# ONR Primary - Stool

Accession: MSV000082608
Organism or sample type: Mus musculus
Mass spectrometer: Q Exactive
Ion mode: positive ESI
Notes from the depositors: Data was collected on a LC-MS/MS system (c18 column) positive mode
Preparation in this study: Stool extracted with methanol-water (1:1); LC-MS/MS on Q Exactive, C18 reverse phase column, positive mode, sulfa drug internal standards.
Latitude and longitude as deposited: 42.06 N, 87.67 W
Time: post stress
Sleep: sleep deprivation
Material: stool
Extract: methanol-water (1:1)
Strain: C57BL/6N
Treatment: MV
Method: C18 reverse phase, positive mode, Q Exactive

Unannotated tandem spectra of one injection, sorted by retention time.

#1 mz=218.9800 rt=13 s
218.984,100
190.989,24
200.973,19
162.994,4
172.978,4
134.999,3
191.989,3
201.974,3
84.960,2
84.081,2

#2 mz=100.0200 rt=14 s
82.014,100
58.998,87
77.009,58
95.019,10
58.954,10
59.941,7
56.965,7
83.014,5
59.999,5
84.081,4

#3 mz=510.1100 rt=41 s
136.062,100
97.028,68
145.031,17
298.097,7
272.970,4
289.257,4
53.006,4
50.049,3

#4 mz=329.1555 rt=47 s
329.157,100
110.072,15
186.112,12
72.081,10
84.081,8

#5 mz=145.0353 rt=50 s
122.019,100
84.960,20
97.008,7
121.966,6
128.049,5
100.112,3
98.096,3
104.009,2

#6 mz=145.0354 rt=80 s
122.019,100
84.960,24
97.008,11
121.966,3
102.970,3
104.008,3
98.097,3

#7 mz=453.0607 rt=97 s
264.018,100
282.028,94
453.060,26
238.038,19
121.030,7
256.051,6
350.803,6
246.007,6
88.075,6
427.780,6

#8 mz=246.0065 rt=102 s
86.097,100
238.039,28
220.028,24
236.023,15
206.012,14
210.044,8
87.100,6
224.023,5
202.017,5
69.070,5

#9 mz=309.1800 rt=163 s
150.091,100
309.178,77
72.081,22
164.107,13
96.044,12
263.176,12
86.097,7
69.034,6
210.112,6
84.081,5

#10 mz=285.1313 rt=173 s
285.130,100
86.097,12
239.180,7
120.081,7
84.081,6
70.066,6
92.029,4
65.043,4
61.976,4

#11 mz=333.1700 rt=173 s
291.145,100
302.124,62
333.169,57
259.119,40
84.081,16
314.162,9
284.116,8
315.164,6
245.092,6
86.096,5

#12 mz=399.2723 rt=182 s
399.272,100
70.065,5
381.187,5
86.096,3
84.081,3
91.913,3
116.071,3
123.033,3
190.084,3
285.062,3
